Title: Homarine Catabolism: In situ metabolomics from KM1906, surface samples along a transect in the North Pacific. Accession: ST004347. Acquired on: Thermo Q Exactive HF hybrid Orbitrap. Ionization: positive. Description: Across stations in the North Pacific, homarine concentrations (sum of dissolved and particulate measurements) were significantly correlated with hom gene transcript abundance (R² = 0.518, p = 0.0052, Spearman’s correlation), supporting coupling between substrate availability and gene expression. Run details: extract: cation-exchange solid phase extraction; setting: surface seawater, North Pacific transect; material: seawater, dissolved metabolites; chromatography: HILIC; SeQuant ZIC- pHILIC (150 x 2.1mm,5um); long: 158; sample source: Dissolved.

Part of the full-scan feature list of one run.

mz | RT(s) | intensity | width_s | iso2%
213.094 | 564 | 1.7e4 | 10 | -
556.843 | 564 | 1.6e4 | 8 | -
115.051 | 565 | 3.6e4 | 17 | -
156.984 | 565 | 2.4e4 | 20 | -
261.144 | 565 | 2.0e4 | 50 | -
137.082 | 565 | 1.7e4 | 21 | -
133.061 | 565 | 1.5e4 | 14 | -
128.071 | 565 | 1.4e4 | 21 | -
96.045 | 566 | 7.8e4 | 18 | -
97.040 | 566 | 7.8e4 | 23 | -
80.050 | 566 | 7.6e4 | 274 | -
96.056 | 566 | 6.5e4 | 8 | -
120.056 | 566 | 5.3e4 | 10 | -
111.056 | 566 | 4.9e4 | 24 | -
110.072 | 566 | 4.6e4 | 35 | -
60.058 | 566 | 4.2e4 | 54 | -
351.991 | 566 | 3.9e4 | 21 | -
84.056 | 566 | 3.8e4 | 19 | -
123.056 | 566 | 3.8e4 | 11 | -
107.061 | 566 | 3.8e4 | 6 | -
143.082 | 566 | 3.2e4 | 29 | -
113.071 | 566 | 2.8e4 | 34 | -
109.076 | 566 | 2.2e4 | 50 | -
106.066 | 566 | 2.1e4 | 42 | -
97.051 | 566 | 2.1e4 | 14 | -
125.082 | 566 | 2.1e4 | 19 | -
84.081 | 566 | 1.8e4 | 17 | -
174.994 | 566 | 1.8e4 | 31 | -
197.154 | 566 | 1.7e4 | 7 | -
191.012 | 566 | 1.6e4 | 10 | -
194.998 | 566 | 1.6e4 | 25 | -
289.249 | 566 | 1.5e4 | 15 | -
416.374 | 566 | 1.5e4 | 23 | -
85.051 | 567 | 5.6e4 | 9 | -
69.045 | 567 | 4.5e4 | 19 | -
159.022 | 567 | 3.0e4 | 8 | -
125.038 | 567 | 1.8e4 | 15 | -
124.040 | 567 | 1.6e4 | 31 | -
183.102 | 567 | 1.6e4 | 12 | -
148.040 | 567 | 1.6e4 | 30 | -
222.950 | 567 | 1.5e4 | 7 | -
120.081 | 568 | 1.9e4 | 10 | -
136.062 | 568 | 1.8e4 | 76 | -
70.041 | 568 | 1.7e4 | 26 | -
189.015 | 569 | 4.7e4 | 16 | -
147.081 | 569 | 1.8e4 | 34 | -
105.070 | 569 | 1.6e4 | 37 | -
141.030 | 570 | 2.8e4 | 13 | -
73.040 | 570 | 1.9e4 | 27 | -
289.176 | 570 | 1.7e4 | 58 | -
216.095 | 571 | 4.7e4 | 112 | -
354.873 | 571 | 1.4e4 | 16 | -
75.094 | 572 | 2.2e4 | 80 | -
126.066 | 572 | 2.2e4 | 99 | -
142.996 | 572 | 2.0e4 | 21 | -
114.067 | 572 | 1.8e4 | 37 | -
476.858 | 572 | 1.7e4 | 31 | -
156.102 | 572 | 1.7e4 | 5 | -
276.895 | 573 | 3.5e4 | 32 | -
414.840 | 573 | 2.0e4 | 21 | -
117.066 | 573 | 2.0e4 | 21 | -
304.249 | 573 | 1.9e4 | 77 | -
241.004 | 573 | 1.9e4 | 47 | -
136.076 | 573 | 1.8e4 | 19 | -
239.128 | 573 | 1.8e4 | 76 | -
186.197 | 573 | 1.6e4 | 23 | -
189.950 | 574 | 2.6e4 | 13 | -
144.081 | 574 | 2.1e4 | 16 | -
110.060 | 574 | 2.1e4 | 60 | -
142.080 | 574 | 1.9e4 | 5 | -
291.069 | 574 | 1.8e4 | 90 | -
227.201 | 574 | 1.5e4 | 9 | -
77.039 | 575 | 3.0e4 | 24 | -
191.948 | 575 | 2.3e4 | 17 | -
336.862 | 575 | 2.3e4 | 31 | -
227.275 | 575 | 2.0e4 | 28 | -
98.061 | 575 | 1.6e4 | 8 | -
179.064 | 575 | 1.6e4 | 22 | -
90.032 | 575 | 1.6e4 | 12 | -
68.050 | 575 | 1.5e4 | 19 | -
130.134 | 577 | 1.6e4 | 26 | -
71.050 | 577 | 1.5e4 | 7 | -
106.053 | 578 | 1.7e4 | 14 | -
113.060 | 578 | 1.6e4 | 12 | -
122.060 | 579 | 1.7e4 | 45 | -
136.051 | 580 | 7.6e4 | 6 | -
212.033 | 580 | 4.5e4 | 62 | -
105.034 | 580 | 2.0e4 | 162 | -
170.154 | 580 | 1.9e4 | 22 | -
73.085 | 580 | 1.8e4 | 48 | -
96.033 | 580 | 1.8e4 | 70 | -
134.081 | 581 | 8.7e4 | 18 | -
139.112 | 581 | 2.5e4 | 20 | -
277.098 | 581 | 2.0e4 | 24 | -
154.059 | 581 | 1.8e4 | 10 | -
151.062 | 582 | 6.4e4 | 17 | -
552.871 | 582 | 3.4e4 | 10 | -
111.017 | 582 | 2.5e4 | 13 | -
230.065 | 582 | 1.8e4 | 12 | -
185.165 | 582 | 1.6e4 | 16 | -
235.081 | 583 | 5.6e4 | 200 | -
152.128 | 583 | 1.9e4 | 152 | -
95.019 | 583 | 1.9e4 | 228 | -
381.298 | 583 | 1.6e4 | 11 | -
148.039 | 583 | 1.4e4 | 6 | -
268.250 | 584 | 1.7e4 | 28 | -
145.097 | 584 | 1.6e4 | 37 | -
223.037 | 584 | 1.6e4 | 16 | -
268.893 | 584 | 1.6e4 | 10 | -
104.107 | 585 | 5.5e4 | 40 | -
182.048 | 585 | 2.3e4 | 76 | -
157.170 | 585 | 1.9e4 | 11 | -
210.930 | 585 | 1.9e4 | 130 | -
144.081 | 585 | 1.6e4 | 15 | -
141.984 | 585 | 1.6e4 | 38 | -
106.972 | 585 | 1.6e4 | 37 | -
198.128 | 585 | 1.5e4 | 9 | -
188.948 | 585 | 1.5e4 | 39 | -
536.166 | 586 | 2.3e4 | 76 | -
166.975 | 586 | 2.1e4 | 65 | -
167.045 | 586 | 1.6e4 | 6 | -
178.123 | 587 | 2.6e4 | 33 | -
192.058 | 588 | 2.7e4 | 14 | -
473.898 | 588 | 2.3e4 | 25 | -
187.144 | 588 | 2.2e4 | 36 | -
288.290 | 588 | 2.2e4 | 35 | -
476.892 | 588 | 1.8e4 | 29 | -
106.075 | 588 | 1.7e4 | 44 | -
116.002 | 588 | 1.7e4 | 22 | -
213.094 | 588 | 1.6e4 | 13 | -
384.359 | 588 | 1.5e4 | 5 | -
164.971 | 589 | 1.9e4 | 16 | -
275.143 | 589 | 1.5e4 | 4 | -
193.050 | 589 | 2.0e4 | 14 | -
164.981 | 589 | 1.7e4 | 12 | -
445.166 | 589 | 1.6e4 | 16 | -
225.135 | 589 | 1.5e4 | 18 | -
129.103 | 589 | 1.5e4 | 5 | -
213.036 | 590 | 8.2e4 | 17 | -
136.022 | 590 | 6.4e4 | 199 | -
136.047 | 590 | 3.1e4 | 16 | -
125.082 | 590 | 1.9e4 | 5 | -
128.107 | 590 | 1.8e4 | 89 | -
430.025 | 590 | 1.7e4 | 37 | -
284.295 | 590 | 1.5e4 | 8 | -
256.059 | 591 | 3.2e4 | 22 | -
126.053 | 591 | 3.1e4 | 74 | -
166.053 | 591 | 2.3e4 | 18 | -
87.064 | 591 | 1.8e4 | 8 | -
109.065 | 591 | 1.6e4 | 21 | -
151.097 | 591 | 1.5e4 | 15 | -
183.102 | 591 | 1.5e4 | 14 | -
253.029 | 592 | 2.8e4 | 12 | -
266.101 | 592 | 2.1e4 | 77 | -
141.091 | 592 | 1.9e4 | 70 | -
143.107 | 592 | 1.7e4 | 92 | -
216.067 | 592 | 1.5e4 | 5 | -
152.046 | 593 | 8.0e4 | 16 | -
107.967 | 593 | 4.3e4 | 31 | -
178.108 | 593 | 4.3e4 | 25 | -
230.917 | 593 | 3.0e4 | 115 | -
226.035 | 593 | 1.5e4 | 20 | -
162.985 | 594 | 2.6e4 | 79 | -
102.055 | 594 | 2.1e4 | 19 | -
390.965 | 594 | 2.0e4 | 22 | -
224.113 | 594 | 1.8e4 | 21 | -
136.112 | 594 | 1.8e4 | 21 | -
188.128 | 594 | 1.7e4 | 23 | -
146.118 | 594 | 1.5e4 | 4 | -
227.273 | 595 | 1.9e4 | 45 | -
314.147 | 595 | 1.7e4 | 71 | -
193.134 | 596 | 1.5e4 | 50 | -
188.092 | 597 | 2.2e4 | 15 | -
479.865 | 597 | 2.1e4 | 112 | -
375.888 | 597 | 1.9e4 | 25 | -
143.045 | 597 | 1.8e4 | 15 | -
261.144 | 597 | 1.7e4 | 51 | -
416.374 | 597 | 1.6e4 | 7 | -
131.082 | 597 | 1.6e4 | 23 | -
369.135 | 597 | 1.6e4 | 9 | -
196.061 | 598 | 3.5e4 | 14 | -
200.968 | 598 | 2.7e4 | 81 | -
340.349 | 598 | 2.2e4 | 77 | -
183.161 | 600 | 3.2e4 | 94 | -
452.882 | 601 | 2.0e4 | 7 | -
381.298 | 601 | 1.8e4 | 13 | -
132.066 | 601 | 1.7e4 | 12 | -
130.069 | 601 | 1.6e4 | 14 | -
105.068 | 602 | 2.2e4 | 51 | -
158.081 | 602 | 1.7e4 | 24 | -
216.160 | 602 | 1.5e4 | 18 | -
140.143 | 602 | 1.5e4 | 10 | -
239.026 | 603 | 2.2e4 | 12 | -
71.050 | 603 | 1.6e4 | 20 | -
289.176 | 603 | 1.5e4 | 5 | -
257.037 | 604 | 1.8e4 | 14 | -
128.082 | 604 | 1.6e4 | 28 | -
456.884 | 604 | 1.6e4 | 50 | -
157.029 | 605 | 2.0e4 | 60 | -
164.971 | 605 | 1.8e4 | 6 | -
161.129 | 605 | 1.5e4 | 7 | -
384.359 | 606 | 1.8e4 | 45 | -
291.965 | 606 | 1.6e4 | 11 | -
186.197 | 606 | 1.5e4 | 9 | -
248.164 | 606 | 1.5e4 | 49 | -
154.050 | 607 | 3.2e4 | 13 | -
315.984 | 607 | 1.7e4 | 9 | -
128.107 | 607 | 1.6e4 | 16 | -
378.906 | 607 | 1.5e4 | 9 | -
318.028 | 607 | 1.5e4 | 14 | -
297.974 | 608 | 1.8e4 | 19 | -
396.395 | 608 | 1.7e4 | 30 | -
115.087 | 608 | 1.7e4 | 17 | -
299.068 | 608 | 1.6e4 | 10 | -
487.080 | 608 | 1.6e4 | 9 | -
96.033 | 608 | 1.6e4 | 17 | -
202.108 | 609 | 1.4e4 | 9 | -
343.154 | 610 | 1.9e4 | 13 | -
276.995 | 612 | 2.1e4 | 16 | -
274.910 | 612 | 1.7e4 | 17 | -
243.109 | 612 | 1.7e4 | 9 | -
398.914 | 612 | 1.6e4 | 10 | -
246.099 | 612 | 1.5e4 | 25 | -
205.069 | 613 | 3.9e4 | 15 | -
105.070 | 613 | 1.5e4 | 15 | -
195.077 | 614 | 8.3e4 | 16 | -
188.128 | 615 | 1.5e4 | 23 | -
162.076 | 616 | 3.8e4 | 18 | -
151.097 | 616 | 1.7e4 | 17 | -
417.847 | 616 | 1.6e4 | 8 | -
360.181 | 616 | 1.6e4 | 36 | -
149.063 | 616 | 1.5e4 | 5 | -
113.060 | 617 | 1.6e4 | 27 | -
159.077 | 617 | 2.4e4 | 18 | -
226.035 | 618 | 1.6e4 | 19 | -
98.061 | 618 | 1.6e4 | 60 | -
140.107 | 619 | 2.2e4 | 20 | -
304.900 | 619 | 1.7e4 | 24 | -
367.072 | 619 | 1.6e4 | 18 | -
200.092 | 620 | 1.8e4 | 15 | -
140.037 | 620 | 1.5e4 | 42 | -
111.081 | 621 | 2.3e4 | 37 | -
475.894 | 621 | 1.9e4 | 56 | -
106.066 | 621 | 1.9e4 | 27 | -
251.985 | 621 | 1.8e4 | 79 | -
141.955 | 622 | 7.1e4 | 18 | -
188.027 | 622 | 2.9e4 | 12 | -
203.103 | 622 | 2.6e4 | 27 | -
402.885 | 622 | 2.3e4 | 30 | -
107.061 | 622 | 1.5e4 | 13 | -
106.052 | 622 | 1.5e4 | 22 | -
147.040 | 623 | 1.9e4 | 15 | -
222.950 | 623 | 1.9e4 | 89 | -
381.298 | 623 | 1.7e4 | 15 | -
154.086 | 623 | 1.7e4 | 29 | -
130.134 | 623 | 1.6e4 | 50 | -
129.957 | 623 | 1.5e4 | 19 | -
294.877 | 624 | 2.1e4 | 56 | -
239.128 | 624 | 1.5e4 | 16 | -
133.061 | 624 | 1.5e4 | 8 | -
97.017 | 625 | 8.1e4 | 93 | -
343.154 | 625 | 1.6e4 | 13 | -
118.998 | 625 | 1.5e4 | 8 | -
163.937 | 626 | 2.9e4 | 16 | -
214.984 | 626 | 2.7e4 | 91 | -
101.108 | 627 | 4.2e4 | 47 | -
174.994 | 627 | 1.8e4 | 87 | -
141.984 | 627 | 1.8e4 | 25 | -
164.982 | 627 | 1.7e4 | 36 | -
360.324 | 627 | 1.7e4 | 26 | -
219.936 | 627 | 1.5e4 | 22 | -
209.013 | 627 | 1.4e4 | 40 | -
229.199 | 627 | 1.4e4 | 8 | -
392.961 | 628 | 1.8e4 | 24 | -
198.149 | 629 | 1.7e4 | 34 | -
140.980 | 629 | 1.6e4 | 20 | -
68.050 | 629 | 1.4e4 | 16 | -
120.066 | 630 | 5.7e4 | 21 | -
291.994 | 630 | 1.8e4 | 9 | -
110.061 | 630 | 1.6e4 | 14 | -
188.948 | 630 | 1.5e4 | 16 | -
208.170 | 630 | 1.5e4 | 11 | -
369.135 | 631 | 2.0e4 | 52 | -
131.163 | 631 | 1.5e4 | 12 | -
176.092 | 631 | 8.4e4 | 21 | -
338.870 | 631 | 4.0e4 | 77 | -
267.003 | 631 | 2.3e4 | 14 | -
268.893 | 631 | 2.2e4 | 32 | -
196.976 | 631 | 2.1e4 | 64 | -
115.087 | 631 | 1.9e4 | 10 | -
223.038 | 631 | 1.8e4 | 22 | -
158.097 | 631 | 1.5e4 | 21 | -
316.189 | 632 | 3.7e4 | 90 | -
438.830 | 632 | 3.0e4 | 48 | -
274.911 | 632 | 1.7e4 | 27 | -
288.290 | 632 | 1.6e4 | 46 | -
318.939 | 633 | 2.2e4 | 103 | -
357.099 | 633 | 2.1e4 | 81 | -
164.030 | 633 | 1.7e4 | 12 | -
86.097 | 634 | 1.7e4 | 52 | -
109.065 | 634 | 1.5e4 | 6 | -
241.004 | 635 | 1.6e4 | 10 | -
66.035 | 635 | 1.5e4 | 27 | -
314.887 | 636 | 2.1e4 | 22 | -
245.021 | 636 | 1.9e4 | 12 | -
153.077 | 636 | 1.7e4 | 15 | -
246.099 | 636 | 1.6e4 | 13 | -
380.859 | 637 | 1.8e4 | 22 | -
396.395 | 637 | 1.7e4 | 26 | -
164.982 | 637 | 1.5e4 | 16 | -
360.852 | 638 | 2.1e4 | 19 | -
354.940 | 638 | 1.7e4 | 17 | -
452.881 | 638 | 1.6e4 | 29 | -
170.118 | 638 | 1.6e4 | 10 | -
374.854 | 638 | 1.5e4 | 9 | -
473.898 | 639 | 1.6e4 | 38 | -
220.926 | 639 | 1.6e4 | 58 | -
60.058 | 640 | 4.6e4 | 109 | -
390.965 | 641 | 2.2e4 | 35 | -
106.052 | 641 | 1.7e4 | 13 | -
124.040 | 641 | 1.6e4 | 21 | -
299.943 | 641 | 1.5e4 | 19 | -
366.373 | 641 | 1.5e4 | 11 | -
322.867 | 642 | 2.1e4 | 73 | -
141.091 | 642 | 1.8e4 | 11 | -
140.107 | 642 | 1.7e4 | 47 | -
84.045 | 642 | 1.5e4 | 13 | -
141.984 | 642 | 1.5e4 | 14 | -
125.082 | 642 | 1.5e4 | 16 | -
208.935 | 643 | 4.1e4 | 121 | -
210.077 | 643 | 1.7e4 | 13 | -
147.080 | 643 | 1.6e4 | 5 | -
252.144 | 644 | 3.5e4 | 26 | -
384.359 | 645 | 1.6e4 | 13 | -
202.934 | 645 | 1.6e4 | 16 | -
334.090 | 645 | 1.5e4 | 31 | -
252.046 | 645 | 1.5e4 | 62 | -
129.041 | 647 | 2.8e4 | 17 | -
72.045 | 647 | 1.6e4 | 18 | -
139.112 | 649 | 1.7e4 | 48 | -
115.076 | 649 | 1.6e4 | 20 | -
680.481 | 649 | 1.5e4 | 5 | -
173.005 | 649 | 1.5e4 | 8 | -
186.953 | 650 | 3.9e4 | 87 | -
171.074 | 650 | 3.5e4 | 14 | -
369.958 | 650 | 2.4e4 | 14 | -
325.033 | 650 | 1.8e4 | 15 | -
157.097 | 650 | 1.8e4 | 14 | -
416.374 | 650 | 1.5e4 | 18 | -
335.978 | 651 | 4.3e4 | 69 | -
147.074 | 651 | 2.5e4 | 16 | -
127.087 | 651 | 2.2e4 | 24 | -
385.099 | 651 | 2.0e4 | 17 | -
420.332 | 651 | 1.9e4 | 139 | -
176.007 | 651 | 1.8e4 | 15 | -
154.025 | 651 | 1.6e4 | 14 | -
153.077 | 651 | 1.5e4 | 30 | -
214.004 | 652 | 6.2e4 | 18 | -
156.077 | 652 | 4.8e4 | 42 | -
215.038 | 652 | 3.6e4 | 15 | -
279.975 | 652 | 2.7e4 | 17 | -
158.077 | 652 | 2.7e4 | 16 | -
358.202 | 652 | 2.1e4 | 99 | -
288.060 | 652 | 2.0e4 | 11 | -
304.900 | 652 | 1.9e4 | 10 | -
529.928 | 652 | 1.8e4 | 14 | -
179.074 | 653 | 4.7e4 | 13 | -
315.301 | 653 | 2.2e4 | 25 | -
249.013 | 653 | 1.8e4 | 20 | -
158.081 | 653 | 1.6e4 | 9 | -
136.062 | 653 | 1.5e4 | 20 | -
227.275 | 653 | 1.5e4 | 27 | -
250.047 | 654 | 2.2e4 | 10 | -
113.060 | 654 | 1.9e4 | 58 | -
186.149 | 654 | 1.5e4 | 35 | -
189.985 | 655 | 1.7e4 | 17 | -
213.074 | 657 | 2.7e4 | 17 | -
186.197 | 657 | 1.6e4 | 13 | -
139.050 | 657 | 1.6e4 | 19 | -
278.012 | 657 | 1.5e4 | 11 | -
177.030 | 658 | 4.6e4 | 19 | -
243.109 | 658 | 2.0e4 | 12 | -
158.118 | 658 | 2.0e4 | 27 | -
212.165 | 658 | 1.6e4 | 26 | -
171.051 | 659 | 3.8e4 | 17 | -
212.040 | 659 | 3.7e4 | 19 | -
133.080 | 659 | 3.1e4 | 17 | -
343.055 | 659 | 3.1e4 | 17 | -
191.111 | 659 | 2.0e4 | 40 | -
124.042 | 659 | 1.6e4 | 33 | -
134.101 | 660 | 2.6e4 | 20 | -
245.113 | 660 | 2.2e4 | 18 | -
276.978 | 660 | 1.8e4 | 15 | -
197.096 | 660 | 1.8e4 | 13 | -
282.995 | 660 | 1.7e4 | 14 | -
225.087 | 660 | 1.6e4 | 12 | -
198.149 | 660 | 1.5e4 | 21 | -
332.985 | 660 | 2.7e4 | 18 | -
132.066 | 660 | 2.2e4 | 22 | -
254.101 | 660 | 1.8e4 | 7 | -
